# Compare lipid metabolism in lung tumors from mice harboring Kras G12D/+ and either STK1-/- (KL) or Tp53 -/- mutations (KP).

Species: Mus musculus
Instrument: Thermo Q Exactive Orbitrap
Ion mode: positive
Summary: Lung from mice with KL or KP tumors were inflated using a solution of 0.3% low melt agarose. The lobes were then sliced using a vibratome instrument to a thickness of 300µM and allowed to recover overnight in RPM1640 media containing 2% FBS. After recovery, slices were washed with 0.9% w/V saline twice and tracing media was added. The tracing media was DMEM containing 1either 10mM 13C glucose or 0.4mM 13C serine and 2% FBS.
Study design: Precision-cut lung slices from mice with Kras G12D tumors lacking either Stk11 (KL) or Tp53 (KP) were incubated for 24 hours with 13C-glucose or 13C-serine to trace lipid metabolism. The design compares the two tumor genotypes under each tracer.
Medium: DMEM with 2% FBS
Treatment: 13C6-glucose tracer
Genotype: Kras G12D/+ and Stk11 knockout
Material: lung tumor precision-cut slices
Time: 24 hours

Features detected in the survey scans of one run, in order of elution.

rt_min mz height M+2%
11.25 833.563 1.4e6 -
11.25 642.584 1.3e6 -
11.25 640.577 1.1e6 -
11.25 1750.120 1.1e6 -
11.25 641.581 1.0e6 -
11.25 1653.106 8.1e5 -
11.25 637.567 8.1e5 -
11.25 953.827 7.7e5 -
11.26 883.600 7.2e6 -
11.26 866.573 6.8e6 24
11.26 740.562 2.0e6 -
11.26 913.619 1.8e6 63
11.26 773.552 1.5e6 -
11.26 745.577 1.4e6 -
11.26 738.554 1.4e6 -
11.26 896.594 1.3e6 -
11.26 828.574 1.3e6 -
11.26 583.323 9.2e5 -
11.26 736.547 9.1e5 -
11.26 690.531 9.0e5 -
11.26 917.633 8.7e5 -
11.26 1791.146 8.7e5 -
11.26 975.800 7.8e5 -
11.27 1774.120 3.6e6 51
11.27 901.805 2.3e6 -
11.27 741.564 2.2e6 101
11.27 762.600 1.6e6 -
11.27 734.568 1.2e6 -
11.27 905.817 1.1e6 -
11.27 1456.035 1.1e6 -
11.27 827.662 1.0e6 -
11.27 1615.078 1.0e6 -
11.27 1663.106 9.8e5 -
11.27 672.540 8.3e5 -
11.27 783.572 8.2e5 -
11.28 693.599 6.2e6 11
11.28 822.563 3.8e6 -
11.28 909.545 3.6e6 -
11.28 1649.083 9.2e5 -
11.28 1480.064 9.2e5 -
